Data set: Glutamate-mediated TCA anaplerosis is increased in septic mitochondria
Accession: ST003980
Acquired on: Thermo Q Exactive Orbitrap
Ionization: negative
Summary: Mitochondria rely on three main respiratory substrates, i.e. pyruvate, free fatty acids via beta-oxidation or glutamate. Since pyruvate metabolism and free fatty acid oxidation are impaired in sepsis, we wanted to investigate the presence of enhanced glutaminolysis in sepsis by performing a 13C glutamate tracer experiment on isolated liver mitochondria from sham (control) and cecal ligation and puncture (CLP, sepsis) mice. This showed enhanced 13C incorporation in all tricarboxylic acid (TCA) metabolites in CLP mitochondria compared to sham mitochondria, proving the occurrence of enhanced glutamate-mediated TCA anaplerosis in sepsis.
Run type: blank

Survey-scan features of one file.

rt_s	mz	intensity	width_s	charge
1715	413.303	4.3e6	10	1
1715	467.351	3.8e6	11	-
1715	304.135	2.3e6	7	-
1715	455.314	1.5e6	6	-
1715	331.250	1.4e6	13	-
1716	170.119	3.5e6	7	-
1716	416.267	2.1e6	19	1
1716	269.177	1.5e6	12	-
1716	290.177	1.4e6	7	-
1717	357.240	6.3e6	6	1
1717	168.103	4.9e6	6	1
1717	223.182	4.8e6	6	1
1717	369.241	2.7e6	6	-
1717	581.491	2.2e6	6	1
1717	584.491	1.9e6	6	1
1717	265.182	1.4e6	13	-
1717	257.177	1.6e7	6	1
1717	128.108	8.2e6	7	1
1717	184.985	7.3e6	6	-
1717	354.266	6.7e6	6	1
1717	327.219	6.3e6	7	1
1717	350.235	3.4e6	17	1
1717	427.356	2.7e6	6	1
1717	236.166	2.6e6	7	-
1717	329.234	2.4e6	9	-
1717	298.240	2.0e6	7	-
1717	553.460	1.9e6	6	1
1717	323.235	1.6e6	7	-
1717	293.188	1.6e6	7	-
1717	556.460	1.5e6	6	1
1717	343.261	1.5e6	9	-
1717	225.150	1.4e6	5	-
1717	708.553	1.4e6	7	1
1718	285.208	1.4e7	8	1
1718	357.229	5.8e6	5	1
1718	347.235	4.6e6	6	1
1718	371.067	3.5e6	5	1
1718	266.213	2.6e6	19	-
1718	551.314	1.4e6	5	-
1718	351.186	1.2e6	14	-
